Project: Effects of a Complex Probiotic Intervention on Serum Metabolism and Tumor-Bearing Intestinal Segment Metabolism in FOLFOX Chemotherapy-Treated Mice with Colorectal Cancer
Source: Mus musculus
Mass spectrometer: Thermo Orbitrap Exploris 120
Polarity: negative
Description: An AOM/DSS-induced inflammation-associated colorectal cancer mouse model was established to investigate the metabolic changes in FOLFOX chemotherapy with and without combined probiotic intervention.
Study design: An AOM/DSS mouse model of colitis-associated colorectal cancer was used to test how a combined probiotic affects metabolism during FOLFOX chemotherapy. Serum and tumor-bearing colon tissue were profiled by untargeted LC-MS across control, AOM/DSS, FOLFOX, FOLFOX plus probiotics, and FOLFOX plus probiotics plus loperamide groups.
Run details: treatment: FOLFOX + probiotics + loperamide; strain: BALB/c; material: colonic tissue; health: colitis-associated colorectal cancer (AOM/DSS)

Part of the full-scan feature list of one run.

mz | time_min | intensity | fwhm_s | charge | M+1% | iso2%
96.624 | 0.59 | 3.9e5 | 3 | - | - | -
978.567 | 0.59 | 3.8e5 | 3 | - | - | -
151.039 | 0.59 | 3.8e5 | 3 | - | - | -
855.582 | 0.59 | 3.5e5 | 3 | - | - | -
980.583 | 0.59 | 3.2e5 | 3 | - | - | -
994.561 | 0.59 | 3.0e5 | 7 | - | - | -
187.097 | 0.59 | 2.7e5 | 7 | - | - | -
335.106 | 0.59 | 2.7e5 | 3 | - | - | -
769.501 | 0.59 | 1.6e5 | 3 | - | - | -
760.525 | 0.60 | 1.3e6 | 3 | 1 | 41 | -
826.594 | 0.60 | 1.2e6 | 3 | 1 | 46 | -
83.058 | 0.60 | 1.1e6 | 3 | - | - | -
85.837 | 0.60 | 1.1e6 | 3 | - | - | -
241.082 | 0.60 | 8.0e5 | 3 | - | - | -
147.011 | 0.60 | 8.0e5 | 8 | - | - | -
952.552 | 0.60 | 7.6e5 | 3 | 1 | 86 | -
954.566 | 0.60 | 7.4e5 | 4 | 1 | 90 | -
83.281 | 0.60 | 6.5e5 | 3 | - | - | -
85.948 | 0.60 | 5.0e5 | 3 | - | - | -
211.046 | 0.60 | 4.9e5 | 3 | - | - | -
935.536 | 0.60 | 4.8e5 | 3 | - | - | -
734.509 | 0.60 | 4.1e5 | 3 | - | - | -
956.583 | 0.60 | 4.0e5 | 3 | - | - | -
86.061 | 0.60 | 3.9e5 | 3 | - | - | -
810.505 | 0.60 | 3.8e5 | 3 | - | - | -
854.584 | 0.60 | 3.3e5 | 5 | - | - | -
405.187 | 0.60 | 3.1e5 | 3 | - | - | -
659.873 | 0.60 | 3.1e5 | 5 | - | - | -
965.582 | 0.60 | 3.0e5 | 3 | - | - | -
867.548 | 0.60 | 3.0e5 | 4 | - | - | -
809.504 | 0.60 | 2.7e5 | 3 | - | - | -
796.524 | 0.60 | 2.5e5 | 3 | - | - | -
1124.750 | 0.60 | 1.9e5 | 3 | - | - | -
406.192 | 0.60 | 1.8e5 | 3 | - | - | -
201.112 | 0.60 | 1.6e5 | 3 | - | - | -
967.593 | 0.60 | 1.5e5 | 4 | - | - | -
736.525 | 0.61 | 1.4e6 | 3 | 1 | 53 | -
720.494 | 0.61 | 1.3e6 | 3 | 1 | 45 | -
939.570 | 0.61 | 1.2e6 | 3 | - | - | -
80.391 | 0.61 | 1.2e6 | 3 | - | - | -
928.551 | 0.61 | 1.1e6 | 3 | 1 | 57 | 31
744.494 | 0.61 | 9.4e5 | 3 | 1 | 49 | -
93.398 | 0.61 | 8.3e5 | 4 | - | - | -
940.553 | 0.61 | 8.1e5 | 5 | - | - | -
845.561 | 0.61 | 8.0e5 | 5 | - | - | -
920.525 | 0.61 | 7.3e5 | 3 | 1 | 44 | -
896.524 | 0.61 | 7.2e5 | 4 | 1 | 63 | -
83.394 | 0.61 | 6.9e5 | 3 | - | - | -
963.569 | 0.61 | 6.9e5 | 3 | - | - | -
708.494 | 0.61 | 6.5e5 | 3 | 1 | 33 | -
321.090 | 0.61 | 6.5e5 | 5 | - | - | -
838.557 | 0.61 | 6.2e5 | 3 | 1 | 43 | -
911.535 | 0.61 | 6.0e5 | 3 | - | - | -
1098.732 | 0.61 | 5.9e5 | 4 | 1 | 100 | -
828.610 | 0.61 | 5.9e5 | 5 | 1 | 52 | -
922.537 | 0.61 | 5.7e5 | 3 | - | - | -
285.061 | 0.61 | 5.6e5 | 5 | - | - | -
142.060 | 0.61 | 5.4e5 | 3 | - | - | -
941.578 | 0.61 | 5.3e5 | 4 | 1 | 75 | -
87.838 | 0.61 | 5.0e5 | 3 | - | - | -
93.509 | 0.61 | 4.7e5 | 3 | - | - | -
393.226 | 0.61 | 4.4e5 | 19 | - | - | -
981.581 | 0.61 | 4.3e5 | 5 | - | - | -
1102.761 | 0.61 | 4.3e5 | 3 | 1 | 43 | -
732.494 | 0.61 | 4.0e5 | 3 | - | - | -
979.566 | 0.61 | 3.9e5 | 5 | - | - | -
87.614 | 0.61 | 3.8e5 | 3 | - | - | -
83.505 | 0.61 | 3.3e5 | 3 | - | - | -
785.505 | 0.61 | 3.1e5 | 4 | - | - | -
924.555 | 0.61 | 3.0e5 | 3 | - | - | -
87.949 | 0.61 | 2.5e5 | 3 | - | - | -
477.260 | 0.61 | 1.8e5 | 6 | - | - | -
260.033 | 0.61 | 1.4e5 | 6 | - | - | -
116.934 | 0.61 | 1.3e5 | 5 | - | - | -
599.497 | 0.61 | 1.2e5 | 3 | - | - | -
155.020 | 0.62 | 1.3e6 | 6 | - | - | -
794.569 | 0.62 | 1.2e6 | 3 | 1 | 50 | -
180.015 | 0.62 | 1.1e6 | 4 | - | - | -
1074.733 | 0.62 | 8.6e5 | 4 | 1 | 67 | -
802.595 | 0.62 | 7.7e5 | 5 | 1 | 48 | -
85.171 | 0.62 | 7.5e5 | 4 | - | - | -
479.276 | 0.62 | 7.2e5 | 14 | 1 | 25 | -
847.578 | 0.62 | 6.3e5 | 13 | - | - | -
233.117 | 0.62 | 6.2e5 | 5 | - | - | -
132.048 | 0.62 | 5.9e5 | 3 | - | - | -
84.723 | 0.62 | 5.6e5 | 4 | - | - | -
422.325 | 0.62 | 4.9e5 | 3 | - | - | -
958.571 | 0.62 | 4.1e5 | 13 | - | - | -
85.283 | 0.62 | 3.5e5 | 4 | - | - | -
800.579 | 0.62 | 3.5e5 | 4 | 1 | 64 | -
718.478 | 0.62 | 3.3e5 | 3 | - | - | -
93.845 | 0.62 | 3.1e5 | 5 | - | - | -
93.621 | 0.62 | 3.0e5 | 5 | - | - | -
84.947 | 0.62 | 2.9e5 | 4 | - | - | -
84.835 | 0.62 | 2.7e5 | 3 | - | - | -
242.056 | 0.62 | 2.7e5 | 5 | - | - | -
202.090 | 0.62 | 2.5e5 | 4 | - | - | -
138.970 | 0.62 | 2.5e5 | 32 | - | - | -
537.316 | 0.62 | 2.3e5 | 4 | - | - | -
647.367 | 0.62 | 2.3e5 | 5 | - | - | -
282.062 | 0.62 | 2.0e5 | 5 | - | - | -
93.733 | 0.62 | 1.9e5 | 3 | - | - | -
137.024 | 0.62 | 1.7e5 | 19 | - | - | -
93.957 | 0.62 | 1.6e5 | 3 | - | - | -
533.286 | 0.63 | 1.3e6 | 5 | 1 | 31 | -
814.558 | 0.63 | 1.2e6 | 6 | 1 | 43 | -
339.057 | 0.63 | 1.0e6 | 3 | - | - | -
804.610 | 0.63 | 9.5e5 | 7 | 1 | 53 | -
957.581 | 0.63 | 6.1e5 | 5 | - | - | -
535.302 | 0.63 | 5.3e5 | 5 | - | - | -
145.050 | 0.63 | 4.9e5 | 3 | - | - | -
760.488 | 0.63 | 4.0e5 | 4 | 1 | 45 | -
103.003 | 0.63 | 3.3e5 | 11 | - | - | -
830.585 | 0.63 | 3.0e5 | 5 | 1 | 78 | -
832.602 | 0.63 | 2.8e5 | 5 | - | - | -
262.069 | 0.63 | 2.1e5 | 16 | - | - | -
96.009 | 0.63 | 2.0e5 | 28 | - | - | -
90.731 | 0.64 | 8.0e5 | 6 | - | - | -
90.955 | 0.64 | 6.2e5 | 6 | - | - | -
300.038 | 0.64 | 6.2e5 | 9 | - | - | -
1118.758 | 0.64 | 4.3e5 | 3 | 1 | 66 | -
645.858 | 0.64 | 4.2e5 | 6 | 2 | 60 | -
293.095 | 0.64 | 3.9e5 | 3 | - | - | -
455.227 | 0.64 | 3.8e5 | 3 | - | - | -
90.842 | 0.64 | 3.6e5 | 6 | - | - | -
647.872 | 0.64 | 3.5e5 | 6 | - | - | -
736.488 | 0.64 | 3.4e5 | 5 | 1 | 54 | -
278.066 | 0.64 | 3.1e5 | 3 | - | - | -
189.112 | 0.64 | 3.1e5 | 7 | - | - | -
91.066 | 0.64 | 2.9e5 | 6 | - | - | -
82.057 | 0.64 | 2.8e5 | 5 | - | - | -
189.128 | 0.64 | 2.6e5 | 5 | - | - | -
454.225 | 0.64 | 2.6e5 | 3 | - | - | -
401.239 | 0.64 | 2.5e5 | 3 | - | - | -
515.265 | 0.64 | 2.3e5 | 8 | - | - | -
1114.728 | 0.64 | 2.2e5 | 3 | - | - | -
696.494 | 0.64 | 1.8e5 | 4 | - | - | -
672.494 | 0.64 | 1.8e5 | 5 | - | - | -
179.034 | 0.65 | 1.1e6 | 6 | - | - | -
634.865 | 0.65 | 1.1e6 | 6 | 2 | 57 | -
633.858 | 0.65 | 8.2e5 | 6 | 2 | 81 | -
307.093 | 0.65 | 4.7e5 | 3 | - | - | -
949.578 | 0.65 | 2.8e5 | 5 | - | - | -
954.536 | 0.65 | 2.6e5 | 9 | - | - | -
114.936 | 0.65 | 2.3e5 | 22 | - | - | -
1013.646 | 0.65 | 2.2e5 | 3 | - | - | -
389.189 | 0.65 | 2.2e5 | 5 | - | - | -
82.504 | 0.65 | 1.6e5 | 3 | - | - | -
82.281 | 0.65 | 1.6e5 | 4 | - | - | -
821.561 | 0.66 | 1.3e6 | 13 | 1 | 45 | 15
329.232 | 0.66 | 7.6e5 | 7 | - | - | -
387.192 | 0.66 | 6.3e5 | 6 | - | - | -
101.060 | 0.66 | 6.1e5 | 3 | - | - | -
804.569 | 0.66 | 3.5e5 | 7 | 1 | 55 | -
703.439 | 0.66 | 3.4e5 | 3 | 1 | 52 | -
271.205 | 0.66 | 2.1e5 | 5 | - | - | -
123.901 | 0.66 | 1.8e5 | 26 | - | - | -
324.217 | 0.66 | 1.7e5 | 4 | - | - | -
297.242 | 0.66 | 1.2e5 | 8 | - | - | -
716.520 | 0.67 | 1.3e6 | 8 | 1 | 42 | -
159.102 | 0.67 | 1.2e6 | 5 | - | - | -
383.242 | 0.67 | 1.0e6 | 5 | 1 | 21 | -
109.040 | 0.67 | 9.5e5 | 19 | - | - | -
165.041 | 0.67 | 4.4e5 | 5 | - | - | -
125.060 | 0.67 | 4.1e5 | 3 | - | - | -
621.858 | 0.67 | 3.1e5 | 6 | 2 | 59 | -
446.238 | 0.67 | 2.9e5 | 5 | - | - | -
475.198 | 0.67 | 2.4e5 | 5 | - | - | -
712.489 | 0.67 | 2.4e5 | 7 | - | - | -
779.559 | 0.67 | 2.2e5 | 5 | - | - | -
526.235 | 0.67 | 2.1e5 | 7 | - | - | -
88.064 | 0.67 | 1.9e5 | 5 | - | - | -
119.036 | 0.69 | 5.9e5 | 3 | - | - | -
157.086 | 0.69 | 4.0e5 | 7 | - | - | -
97.040 | 0.69 | 3.2e5 | 27 | - | - | -
219.174 | 0.69 | 2.4e5 | 40 | - | - | -
620.851 | 0.69 | 1.9e5 | 5 | 2 | 95 | -
932.546 | 0.69 | 1.6e5 | 5 | - | - | -
241.216 | 0.69 | 1.5e5 | 26 | - | - | -
250.144 | 0.69 | 1.3e5 | 4 | - | - | -
290.061 | 0.70 | 1.4e6 | 4 | - | - | -
795.544 | 0.70 | 7.0e5 | 8 | 1 | 45 | -
256.083 | 0.70 | 4.4e5 | 9 | - | - | -
263.043 | 0.70 | 3.2e5 | 3 | - | - | -
146.024 | 0.70 | 2.2e5 | 27 | - | - | -
802.553 | 0.70 | 2.1e5 | 6 | 1 | 72 | -
900.593 | 0.70 | 1.4e5 | 3 | - | - | -
349.200 | 0.70 | 1.3e5 | 4 | - | - | -
990.589 | 0.70 | 1.1e5 | 8 | - | - | -
525.232 | 0.71 | 7.1e5 | 8 | - | - | -
764.543 | 0.71 | 6.4e5 | 5 | - | - | -
187.133 | 0.71 | 4.4e5 | 8 | - | - | -
793.534 | 0.71 | 4.1e5 | 9 | 1 | 65 | -
133.050 | 0.71 | 3.9e5 | 6 | - | - | -
531.297 | 0.71 | 3.7e5 | 9 | 1 | 37 | -
112.051 | 0.71 | 3.7e5 | 44 | - | - | -
397.258 | 0.71 | 3.6e5 | 9 | - | - | -
931.571 | 0.71 | 3.5e5 | 11 | - | - | -
161.081 | 0.71 | 2.9e5 | 9 | - | - | -
411.273 | 0.71 | 2.6e5 | 4 | - | - | -
922.567 | 0.71 | 2.1e5 | 9 | - | - | -
718.527 | 0.71 | 1.7e5 | 5 | - | - | -
239.128 | 0.71 | 1.7e5 | 7 | - | - | -
166.014 | 0.71 | 1.6e5 | 23 | - | - | -
472.289 | 0.71 | 1.6e5 | 7 | - | - | -
254.219 | 0.71 | 1.6e5 | 19 | - | - | -
460.253 | 0.71 | 1.6e5 | 3 | - | - | -
306.251 | 0.71 | 1.6e5 | 19 | - | - | -
544.244 | 0.71 | 1.5e5 | 6 | - | - | -
319.226 | 0.71 | 1.4e5 | 5 | - | - | -
277.081 | 0.71 | 1.2e5 | 5 | - | - | -
920.547 | 0.71 | 1.2e5 | 5 | - | - | -
381.263 | 0.71 | 1.2e5 | 3 | - | - | -
511.302 | 0.72 | 1.2e6 | 10 | 1 | 30 | -
151.060 | 0.72 | 1.1e6 | 4 | - | - | -
225.112 | 0.72 | 1.0e6 | 5 | - | - | -
381.124 | 0.72 | 4.0e5 | 4 | - | - | -
320.097 | 0.72 | 3.6e5 | 11 | - | - | -
933.585 | 0.72 | 3.6e5 | 9 | - | - | -
905.549 | 0.72 | 3.4e5 | 8 | - | - | -
416.154 | 0.72 | 3.2e5 | 4 | - | - | -
469.224 | 0.72 | 3.1e5 | 5 | - | - | -
481.255 | 0.72 | 2.6e5 | 12 | - | - | -
688.490 | 0.72 | 2.5e5 | 7 | - | - | -
401.082 | 0.72 | 2.1e5 | 5 | - | - | -
418.108 | 0.72 | 2.0e5 | 3 | - | - | -
305.086 | 0.72 | 1.9e5 | 4 | - | - | -
898.575 | 0.72 | 1.6e5 | 8 | - | - | -
518.274 | 0.72 | 1.6e5 | 7 | - | - | -
223.996 | 0.72 | 1.2e5 | 5 | - | - | -
820.555 | 0.73 | 8.0e5 | 11 | - | - | -
949.611 | 0.73 | 5.4e5 | 7 | 1 | 45 | -
322.113 | 0.73 | 4.6e5 | 6 | - | - | -
511.165 | 0.73 | 4.3e5 | 9 | - | - | -
112.003 | 0.73 | 3.5e5 | 28 | - | - | -
315.082 | 0.73 | 3.0e5 | 3 | - | - | -
906.536 | 0.73 | 2.4e5 | 12 | - | - | -
163.112 | 0.73 | 1.9e5 | 3 | - | - | -
906.570 | 0.73 | 1.9e5 | 8 | - | - | -
908.547 | 0.73 | 1.8e5 | 9 | - | - | -
907.569 | 0.73 | 1.8e5 | 7 | - | - | -
921.580 | 0.73 | 1.6e5 | 7 | - | - | -
484.216 | 0.73 | 1.5e5 | 7 | - | - | -
380.045 | 0.73 | 1.4e5 | 9 | - | - | -
417.138 | 0.73 | 1.2e5 | 5 | - | - | -
413.289 | 0.73 | 1.2e5 | 21 | - | - | -
277.019 | 0.73 | 1.2e5 | 5 | - | - | -
367.098 | 0.74 | 1.2e6 | 8 | 1 | 14 | -
250.056 | 0.74 | 8.8e5 | 16 | - | - | -
130.014 | 0.74 | 7.8e5 | 19 | - | - | -
543.241 | 0.74 | 5.6e5 | 9 | - | - | -
279.079 | 0.74 | 5.4e5 | 6 | - | - | -
433.217 | 0.74 | 5.2e5 | 3 | - | - | -
162.040 | 0.74 | 4.9e5 | 13 | - | - | -
846.574 | 0.74 | 4.1e5 | 6 | - | - | -
293.050 | 0.74 | 3.8e5 | 6 | - | - | -
294.045 | 0.74 | 3.2e5 | 7 | - | - | -
314.017 | 0.74 | 2.5e5 | 10 | - | - | -
701.311 | 0.74 | 2.4e5 | 10 | - | - | -
304.102 | 0.74 | 2.3e5 | 4 | - | - | -
350.600 | 0.74 | 2.2e5 | 7 | - | - | -
296.991 | 0.74 | 2.0e5 | 12 | - | - | -
260.040 | 0.74 | 1.8e5 | 7 | - | - | -
971.595 | 0.74 | 1.8e5 | 10 | - | - | -
340.078 | 0.74 | 1.8e5 | 6 | - | - | -
338.053 | 0.74 | 1.6e5 | 9 | - | - | -
113.991 | 0.74 | 1.3e5 | 19 | - | - | -
205.028 | 0.75 | 1.2e6 | 21 | - | - | -
237.007 | 0.75 | 1.0e6 | 20 | - | - | -
172.024 | 0.75 | 6.0e5 | 10 | - | - | -
947.597 | 0.75 | 4.6e5 | 8 | - | - | -
97.004 | 0.75 | 3.4e5 | 30 | - | - | -
497.287 | 0.75 | 3.3e5 | 21 | - | - | -
354.081 | 0.75 | 3.0e5 | 10 | - | - | -
325.087 | 0.75 | 3.0e5 | 7 | - | - | -
923.595 | 0.75 | 2.9e5 | 7 | 1 | 50 | -
934.565 | 0.75 | 2.8e5 | 11 | - | - | -
363.066 | 0.75 | 2.6e5 | 10 | - | - | -
699.296 | 0.75 | 2.3e5 | 8 | - | - | -
295.030 | 0.75 | 2.0e5 | 13 | - | - | -
434.201 | 0.75 | 1.8e5 | 3 | - | - | -
471.106 | 0.75 | 1.8e5 | 8 | - | - | -
179.055 | 0.75 | 1.5e5 | 31 | - | - | -
123.975 | 0.75 | 1.5e5 | 23 | - | - | -
74.024 | 0.75 | 1.5e5 | 22 | - | - | -
323.097 | 0.75 | 1.4e5 | 6 | - | - | -
470.122 | 0.75 | 1.4e5 | 4 | - | - | -
229.012 | 0.75 | 1.3e5 | 10 | - | - | -
485.201 | 0.75 | 1.3e5 | 5 | - | - | -
160.024 | 0.75 | 1.2e5 | 24 | - | - | -
261.052 | 0.76 | 9.4e5 | 4 | - | - | -
424.132 | 0.76 | 4.5e5 | 11 | 1 | 26 | -
249.062 | 0.76 | 4.0e5 | 4 | - | - | -
930.575 | 0.76 | 3.8e5 | 9 | - | - | -
932.589 | 0.76 | 3.2e5 | 11 | - | - | -
91.055 | 0.76 | 3.0e5 | 7 | - | - | -
324.047 | 0.76 | 2.9e5 | 3 | - | - | -
175.012 | 0.76 | 2.3e5 | 11 | - | - | -
192.022 | 0.76 | 1.6e5 | 19 | - | - | -
245.092 | 0.76 | 1.5e5 | 13 | - | - | -
975.628 | 0.76 | 1.5e5 | 6 | - | - | -
303.071 | 0.76 | 1.4e5 | 15 | - | - | -
350.107 | 0.76 | 1.3e5 | 3 | - | - | -
115.998 | 0.76 | 1.2e5 | 5 | - | - | -
118.014 | 0.77 | 1.0e6 | 17 | - | - | -
513.200 | 0.77 | 3.6e5 | 7 | - | - | -
170.996 | 0.77 | 1.6e5 | 5 | - | - | -
1013.589 | 0.77 | 1.6e5 | 9 | 1 | 75 | -
280.066 | 0.77 | 1.5e5 | 7 | - | - | -
971.603 | 0.77 | 1.4e5 | 7 | - | - | -
351.092 | 0.78 | 4.5e5 | 7 | - | - | -
128.035 | 0.78 | 3.7e5 | 23 | - | - | -
169.011 | 0.78 | 2.9e5 | 9 | - | - | -
355.065 | 0.78 | 2.7e5 | 14 | - | - | -
346.040 | 0.78 | 2.5e5 | 11 | - | - | -
306.081 | 0.78 | 1.5e5 | 13 | - | - | -
379.014 | 0.78 | 1.5e5 | 17 | - | - | -
253.044 | 0.78 | 1.5e5 | 15 | - | - | -
304.028 | 0.78 | 1.5e5 | 11 | - | - | -
428.085 | 0.78 | 1.4e5 | 7 | - | - | -
164.035 | 0.78 | 1.4e5 | 5 | - | - | -
1011.575 | 0.78 | 1.4e5 | 13 | - | - | -
307.066 | 0.78 | 1.1e5 | 17 | - | - | -
675.296 | 0.80 | 6.7e5 | 11 | 1 | 33 | -
103.023 | 0.80 | 3.4e5 | 13 | - | - | -
674.314 | 0.80 | 2.5e5 | 7 | - | - | -
339.038 | 0.80 | 2.0e5 | 14 | - | - | -
330.012 | 0.80 | 1.6e5 | 10 | - | - | -
316.005 | 0.80 | 1.6e5 | 14 | - | - | -
616.158 | 0.80 | 1.5e5 | 9 | - | - | -
171.986 | 0.80 | 1.4e5 | 13 | - | - | -
703.327 | 0.80 | 1.2e5 | 5 | - | - | -
92.025 | 0.80 | 1.1e5 | 18 | - | - | -
85.029 | 0.81 | 1.3e6 | 24 | - | - | -
272.038 | 0.81 | 4.4e5 | 18 | - | - | -
671.302 | 0.81 | 1.5e5 | 10 | - | - | -
275.040 | 0.81 | 1.4e5 | 9 | - | - | -
80.965 | 0.81 | 1.2e5 | 15 | - | - | -
83.013 | 0.82 | 6.9e5 | 20 | - | - | -
297.073 | 0.82 | 4.3e5 | 23 | - | - | -
254.066 | 0.82 | 2.0e5 | 15 | - | - | -
94.029 | 0.82 | 1.8e5 | 21 | - | - | -
122.980 | 0.82 | 1.3e5 | 12 | - | - | -
456.222 | 0.82 | 1.2e5 | 5 | - | - | -
415.178 | 0.83 | 6.6e5 | 3 | - | - | -
381.029 | 0.83 | 6.4e5 | 15 | - | - | -
287.015 | 0.83 | 5.8e5 | 7 | - | - | -
465.283 | 0.83 | 4.0e5 | 3 | - | - | -
238.008 | 0.83 | 3.0e5 | 21 | - | - | -
386.032 | 0.83 | 2.9e5 | 15 | - | - | -
321.081 | 0.83 | 2.8e5 | 15 | - | - | -
254.000 | 0.83 | 2.3e5 | 4 | - | - | -
191.013 | 0.83 | 2.3e5 | 25 | - | - | -
190.050 | 0.83 | 2.1e5 | 25 | - | - | -
312.002 | 0.83 | 1.9e5 | 13 | - | - | -
375.181 | 0.83 | 1.5e5 | 15 | - | - | -
120.020 | 0.83 | 1.5e5 | 21 | - | - | -
114.936 | 0.83 | 1.5e5 | 17 | - | - | -
253.991 | 0.83 | 1.4e5 | 7 | - | - | -
145.014 | 0.84 | 1.0e6 | 21 | - | - | -
87.045 | 0.84 | 6.2e5 | 3 | - | - | -
413.162 | 0.84 | 6.0e5 | 2 | - | - | -
143.071 | 0.84 | 2.5e5 | 3 | - | - | -
954.589 | 0.84 | 2.0e5 | 5 | - | - | -
956.607 | 0.84 | 1.7e5 | 3 | - | - | -
270.944 | 0.84 | 1.5e5 | 15 | - | - | -
502.140 | 0.84 | 1.5e5 | 4 | - | - | -
135.066 | 0.84 | 1.5e5 | 4 | - | - | -
280.029 | 0.84 | 1.4e5 | 13 | - | - | -
405.263 | 0.84 | 1.4e5 | 3 | - | - | -
251.040 | 0.84 | 1.2e5 | 16 | - | - | -
287.005 | 0.84 | 1.2e5 | 7 | - | - | -
571.266 | 0.84 | 1.1e5 | 9 | - | - | -
315.001 | 0.85 | 1.1e6 | 15 | - | - | -
282.008 | 0.85 | 9.7e5 | 5 | - | - | -
154.025 | 0.85 | 8.6e5 | 5 | - | - | -
383.045 | 0.85 | 8.0e5 | 15 | 1 | 15 | -
389.057 | 0.85 | 6.7e5 | 5 | - | - | -
417.051 | 0.85 | 5.8e5 | 4 | - | - | -
393.028 | 0.85 | 5.0e5 | 5 | - | - | -
290.944 | 0.85 | 4.6e5 | 15 | - | - | -
433.024 | 0.85 | 3.5e5 | 5 | - | - | -
409.002 | 0.85 | 2.4e5 | 5 | - | - | -
121.999 | 0.85 | 2.3e5 | 4 | - | - | -
112.012 | 0.85 | 2.2e5 | 18 | - | - | -
305.012 | 0.85 | 1.9e5 | 9 | - | - | -
426.029 | 0.85 | 1.8e5 | 5 | - | - | -
307.029 | 0.85 | 1.8e5 | 4 | - | - | -
384.980 | 0.85 | 1.5e5 | 14 | - | - | -
195.086 | 0.85 | 1.5e5 | 4 | - | - | -
174.055 | 0.85 | 1.3e5 | 12 | - | - | -
182.988 | 0.85 | 1.3e5 | 19 | - | - | -
272.943 | 0.85 | 1.1e5 | 16 | - | - | -
183.015 | 0.86 | 7.3e5 | 19 | - | - | -
198.028 | 0.86 | 6.3e5 | 5 | - | - | -
331.053 | 0.86 | 6.1e5 | 9 | - | - | -
297.982 | 0.86 | 4.9e5 | 5 | - | - | -
410.055 | 0.86 | 2.4e5 | 5 | - | - | -
72.993 | 0.86 | 2.3e5 | 27 | - | - | -
82.954 | 0.86 | 2.2e5 | 25 | - | - | -
